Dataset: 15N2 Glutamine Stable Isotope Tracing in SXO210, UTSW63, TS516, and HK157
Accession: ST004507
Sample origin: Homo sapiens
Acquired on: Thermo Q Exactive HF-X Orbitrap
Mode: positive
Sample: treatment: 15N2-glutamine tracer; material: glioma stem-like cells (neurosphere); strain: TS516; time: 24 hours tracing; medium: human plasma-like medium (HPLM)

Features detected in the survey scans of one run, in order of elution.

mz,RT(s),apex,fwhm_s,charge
262.103,520,3.1e4,6,-
104.088,520,2.9e4,12,-
487.027,520,2.9e4,8,-
303.176,520,2.8e4,9,-
203.962,520,2.8e4,6,-
115.086,520,2.3e4,14,-
110.060,520,2.2e4,14,-
220.003,521,9.0e4,13,-
261.051,521,6.5e4,10,-
339.949,521,4.0e4,7,-
142.058,521,3.7e4,9,-
259.128,521,3.3e4,12,-
142.030,521,3.3e4,6,-
311.133,521,3.0e4,9,-
118.064,521,2.5e4,15,-
136.061,522,2.6e5,22,-
239.069,522,1.8e5,9,-
104.127,522,3.1e4,7,-
324.044,522,2.8e4,7,-
290.145,522,2.6e4,6,-
96.927,522,2.4e4,6,-
346.008,523,3.2e5,12,1
298.095,523,1.2e5,17,-
384.113,523,7.0e4,8,-
302.018,523,6.8e4,13,-
122.106,523,6.3e4,53,-
421.172,523,4.4e4,51,-
175.119,523,3.7e4,13,-
422.125,523,3.5e4,7,-
452.015,523,3.5e4,8,-
430.033,523,3.1e4,9,-
209.068,523,3.0e4,7,-
218.124,523,2.9e4,7,-
324.001,523,2.8e4,8,-
156.980,523,2.6e4,19,-
122.074,523,2.5e4,5,-
219.026,525,3.5e5,7,-
244.078,525,1.8e5,6,-
383.115,525,1.6e5,6,-
227.063,525,1.1e5,16,-
367.990,525,8.9e4,10,-
277.024,525,7.3e4,10,-
243.037,525,6.9e4,10,-
502.036,525,5.7e4,8,-
406.984,525,5.2e4,8,-
422.958,525,4.7e4,10,-
251.030,525,4.5e4,8,-
281.029,525,4.2e4,6,-
405.946,525,3.7e4,13,-
467.989,525,3.6e4,8,-
297.003,525,3.5e4,5,-
159.113,525,3.5e4,9,-
389.972,525,3.1e4,13,-
138.066,525,3.0e4,13,-
162.034,525,2.4e4,15,-
213.026,525,2.2e4,10,-
276.118,526,1.7e5,8,1
541.081,526,9.1e4,7,-
247.014,526,8.7e4,7,-
290.083,526,8.3e4,12,-
231.040,526,8.0e4,6,-
403.013,526,5.1e4,7,-
314.074,526,5.0e4,6,-
263.060,526,4.4e4,6,-
195.122,526,4.3e4,35,-
275.170,526,4.1e4,7,-
258.109,526,3.8e4,16,-
187.071,526,3.4e4,7,-
261.087,526,2.5e4,8,-
209.058,527,2.6e5,8,-
253.044,527,2.2e5,12,1
458.073,527,1.5e5,10,-
480.055,527,1.4e5,10,-
176.091,527,1.0e5,14,-
306.057,527,9.3e4,12,-
496.029,527,7.0e4,13,-
204.134,527,6.5e4,15,-
391.101,527,6.5e4,5,-
344.981,527,6.5e4,10,-
519.100,527,6.0e4,7,-
669.071,527,5.4e4,5,-
647.090,527,5.2e4,8,-
407.074,527,5.2e4,6,-
677.065,527,4.8e4,7,-
518.011,527,4.7e4,7,-
204.097,527,4.1e4,29,-
277.061,527,3.4e4,27,-
332.068,527,3.3e4,15,-
120.011,527,3.0e4,5,-
198.097,527,2.6e4,8,-
115.094,527,2.4e4,16,-
400.976,527,2.1e4,8,-
248.034,528,1.7e5,17,-
232.060,528,1.5e5,13,-
655.083,528,9.7e4,7,-
229.021,528,8.3e4,8,-
560.076,528,8.1e4,8,-
329.007,528,7.0e4,10,-
633.102,528,6.5e4,6,-
307.025,528,6.3e4,9,-
180.086,528,4.8e4,41,-
289.079,528,4.2e4,5,-
255.037,528,4.0e4,13,-
239.063,528,3.5e4,10,-
79.263,528,3.1e4,6,-
89.079,528,3.0e4,12,-
656.966,528,3.0e4,6,-
290.268,528,2.9e4,28,-
492.239,528,2.9e4,9,-
194.997,528,2.3e4,9,-
361.018,529,2.5e5,12,1
257.974,529,2.4e5,8,-
194.102,529,1.6e5,12,-
417.047,529,1.5e5,6,-
514.084,529,1.4e5,6,-
213.098,529,1.3e5,20,-
191.066,529,1.0e5,5,-
536.066,529,9.6e4,7,-
558.047,529,9.4e4,6,-
574.021,529,8.9e4,7,-
185.076,529,8.5e4,14,-
74.060,529,7.5e4,15,-
596.003,529,7.4e4,6,-
268.102,529,6.9e4,13,-
492.102,529,6.1e4,5,-
405.198,529,6.0e4,10,-
348.043,529,5.7e4,21,-
616.974,529,4.9e4,14,-
528.072,529,4.7e4,7,-
715.022,529,4.2e4,10,-
197.053,529,4.0e4,21,-
309.087,529,3.8e4,27,-
254.071,529,2.3e4,6,-
134.044,530,3.6e5,8,-
171.112,530,2.5e5,152,-
251.966,530,2.4e5,7,-
213.047,530,2.0e5,17,-
245.113,530,1.0e5,7,-
641.089,530,9.3e4,6,-
663.071,530,8.4e4,8,-
373.084,530,7.7e4,5,-
506.091,530,7.3e4,6,-
448.115,530,7.2e4,16,-
232.140,530,7.2e4,6,-
130.061,530,6.5e4,14,-
671.058,530,6.3e4,10,-
285.105,530,5.8e4,6,-
322.999,530,5.3e4,13,-
105.042,530,4.5e4,24,-
316.950,530,4.5e4,9,-
693.039,530,4.4e4,12,-
552.039,530,4.4e4,5,-
582.008,530,3.8e4,5,-
398.993,530,3.2e4,5,-
174.033,530,2.7e4,20,-
650.128,530,2.7e4,6,-
709.014,530,2.6e4,14,-
199.107,530,2.5e4,10,-
362.998,532,2.3e5,9,-
158.044,532,2.2e5,6,-
276.154,532,1.9e5,9,-
357.054,532,1.5e5,8,-
88.039,532,1.5e5,9,-
242.000,532,1.4e5,9,-
539.121,532,1.3e5,8,-
433.022,532,1.1e5,7,-
304.160,532,1.0e5,9,-
273.948,532,1.0e5,9,-
561.102,532,7.7e4,9,-
183.061,532,6.8e4,23,-
170.096,532,6.6e4,16,-
252.048,532,6.4e4,15,-
223.135,532,5.7e4,9,-
301.078,532,5.5e4,7,-
685.051,532,5.2e4,9,-
701.026,532,4.6e4,9,-
106.107,532,4.5e4,9,-
112.112,532,4.4e4,44,-
113.034,532,3.1e4,17,-
723.009,532,2.3e4,9,-
384.979,533,2.7e5,10,-
403.130,533,9.8e4,17,-
224.841,533,9.7e4,14,-
120.065,533,7.4e4,45,-
379.036,533,5.7e4,7,-
310.200,533,5.6e4,14,-
184.063,533,5.5e4,7,-
679.044,533,5.0e4,10,-
170.011,533,4.5e4,5,-
84.064,533,4.1e4,24,-
117.065,533,3.9e4,34,-
293.133,533,2.9e4,13,-
123.079,533,2.8e4,19,-
105.074,533,2.8e4,10,-
82.052,533,2.6e4,35,-
730.995,533,2.2e4,8,-
136.061,534,2.2e5,13,-
224.840,534,8.8e4,20,-
130.159,534,8.6e4,61,-
262.139,534,6.8e4,9,-
177.086,534,6.1e4,23,-
400.953,534,5.7e4,7,-
373.029,534,5.1e4,7,-
262.103,534,4.9e4,12,-
425.001,534,4.7e4,12,-
118.064,534,2.8e4,8,-
172.096,534,2.6e4,20,-
464.234,534,2.5e4,8,-
267.038,535,3.3e5,9,-
346.040,535,2.9e5,9,-
369.006,535,2.4e5,12,-
283.011,535,2.0e5,9,-
304.993,535,8.5e4,9,-
469.048,535,4.7e4,7,-
262.110,535,3.9e4,19,-
446.983,535,3.7e4,8,-
373.097,535,3.1e4,20,-
122.088,535,2.9e4,33,-
150.026,535,2.9e4,10,-
341.017,535,2.7e4,29,-
447.066,536,2.4e5,8,1
262.050,536,9.7e4,21,-
830.153,536,7.9e4,8,-
615.152,536,5.9e4,7,-
235.092,536,5.3e4,13,-
187.126,536,4.8e4,27,-
166.086,536,4.2e4,27,-
406.961,536,3.6e4,8,-
178.035,536,3.5e4,15,-
90.017,536,3.5e4,10,-
107.085,536,3.3e4,14,-
577.078,536,3.2e4,6,-
513.013,536,2.9e4,7,-
162.021,536,2.1e4,13,-
405.008,537,1.3e5,12,-
392.966,537,1.3e5,19,-
205.081,537,1.0e5,8,-
126.055,537,8.6e4,10,-
394.963,537,7.0e4,9,-
325.061,537,5.4e4,8,-
160.060,537,5.1e4,12,-
200.102,537,3.0e4,18,-
224.071,537,2.7e4,10,-
139.050,537,2.5e4,39,-
420.956,537,2.5e4,7,-
293.097,538,3.6e5,10,1
376.992,538,3.5e5,21,1
91.054,538,2.3e5,395,-
646.042,538,2.0e5,10,1
442.963,538,9.6e4,12,-
414.948,538,9.1e4,7,-
398.973,538,8.6e4,9,-
168.065,538,7.4e4,7,-
396.961,538,7.0e4,6,-
705.979,538,5.4e4,12,-
392.983,538,5.1e4,5,-
760.581,538,3.8e4,22,-
402.969,538,3.3e4,9,-
436.929,538,3.3e4,6,-
207.972,538,2.1e4,18,-
652.050,540,3.0e5,12,1
668.024,540,2.2e5,10,1
96.044,540,2.0e5,13,-
690.006,540,1.2e5,9,1
674.032,540,1.1e5,13,1
380.988,540,9.9e4,8,-
390.987,540,6.2e4,9,-
400.970,540,4.8e4,9,-
768.120,540,4.5e4,12,-
418.943,540,4.4e4,8,-
683.997,540,3.9e4,10,-
291.154,540,3.5e4,6,-
110.060,540,3.3e4,8,-
734.042,540,3.0e4,8,-
354.011,540,3.0e4,7,-
338.340,540,2.9e4,9,-
144.065,541,2.2e5,13,-
387.970,541,1.5e5,12,-
98.060,541,6.3e4,15,-
290.145,541,5.0e4,12,-
416.944,541,4.8e4,10,-
161.977,541,4.0e4,25,-
109.028,541,2.5e4,13,-
409.951,542,1.2e5,11,-
306.024,542,3.3e4,13,-
425.925,542,2.9e4,9,-
321.128,542,2.8e4,8,-
390.009,542,2.6e4,14,-
194.153,542,2.2e4,9,-
393.978,543,1.5e5,12,1
351.011,543,4.7e4,9,-
124.085,543,2.9e4,15,-
250.891,543,2.5e4,9,-
349.016,544,1.6e5,9,-
507.157,544,6.1e4,13,-
491.182,544,5.5e4,14,-
370.997,544,4.7e4,13,-
172.152,544,4.6e4,28,-
415.960,544,3.8e4,8,-
90.074,544,3.8e4,44,-
386.971,544,2.6e4,7,-
400.886,544,2.1e4,5,-
137.045,546,8.8e4,12,-
349.053,546,8.6e4,9,-
191.066,546,7.1e4,9,-
371.035,546,6.5e4,11,-
144.982,546,4.9e4,61,-
431.933,546,4.0e4,13,-
518.899,546,2.6e4,15,-
223.945,546,2.2e4,13,-
157.169,547,2.4e4,27,-
364.865,547,2.4e4,7,-
200.953,547,2.3e4,6,-
157.097,547,2.1e4,13,-
346.040,548,2.8e5,8,1
368.021,548,1.0e5,8,-
469.201,548,8.3e4,14,-
383.995,548,6.7e4,8,-
113.054,548,2.5e4,8,-
159.112,548,2.1e4,16,-
362.013,549,1.2e5,11,-
82.052,549,2.3e4,54,-
493.981,550,4.1e4,9,-
506.012,550,2.5e4,11,-
509.983,550,2.2e4,11,-
386.990,550,2.2e4,13,-
450.017,551,3.4e5,13,1
291.129,551,3.3e5,7,1
136.061,551,1.8e5,9,-
298.992,551,1.5e5,8,-
261.036,551,1.2e5,8,-
465.991,551,1.2e5,14,-
85.028,551,7.3e4,12,-
342.955,551,6.3e4,12,-
140.010,551,5.7e4,8,-
336.948,551,5.1e4,7,-
398.951,551,3.9e4,8,-
192.032,551,2.5e4,9,-
549.975,551,2.5e4,11,-
311.133,551,2.5e4,12,-
122.088,551,2.5e4,33,-
320.974,553,2.6e5,9,-
471.998,553,1.1e5,14,-
278.062,553,1.0e5,7,-
487.972,553,8.1e4,11,-
326.982,553,6.2e4,7,-
360.995,553,6.0e4,8,-
382.977,553,5.4e4,8,-
176.961,553,5.0e4,7,-
358.929,553,3.8e4,8,-
141.065,553,2.6e4,29,-
322.972,553,2.4e4,6,-
424.957,553,2.3e4,8,-
120.966,553,2.2e4,21,-
185.041,554,5.7e4,9,-
509.954,554,3.1e4,15,-
164.091,554,2.6e4,28,-
440.932,554,2.5e4,6,-
408.973,554,2.4e4,11,-
209.012,554,2.3e4,34,-
297.081,555,2.6e4,42,-
340.872,555,2.2e4,15,-
527.993,555,2.1e4,8,-
242.641,556,2.4e5,13,-
180.903,556,1.1e5,22,-
305.016,556,1.0e5,11,-
174.895,556,4.3e4,20,-
242.906,556,2.3e4,46,-
149.059,556,2.1e4,13,-
158.921,557,1.5e5,21,-
349.006,557,1.4e5,12,-
196.877,557,6.9e4,22,-
250.891,557,2.2e4,16,-
186.911,557,2.1e4,16,-
142.948,558,2.6e5,23,-
164.929,558,1.2e5,20,-
437.132,558,5.9e4,11,-
352.116,558,5.4e4,9,-
484.275,558,5.2e4,13,-
386.962,558,3.0e4,8,-
307.050,558,2.9e4,25,-
258.880,558,2.8e4,33,-
370.988,558,2.7e4,13,-
156.040,558,2.7e4,18,-
432.085,558,2.6e4,23,-
362.853,558,2.6e4,15,-
300.860,558,2.5e4,27,-
278.880,558,2.2e4,13,-
440.831,558,2.1e4,6,-
220.924,560,8.0e4,22,-
138.029,560,5.8e4,13,-
326.998,560,5.7e4,11,-
243.143,560,5.1e4,20,-
172.975,560,4.0e4,18,-
459.114,560,3.0e4,8,-
262.906,560,2.4e4,19,-
324.898,560,2.3e4,18,-
342.972,560,2.2e4,6,-
236.898,561,4.8e4,30,-
368.028,561,3.4e4,59,-
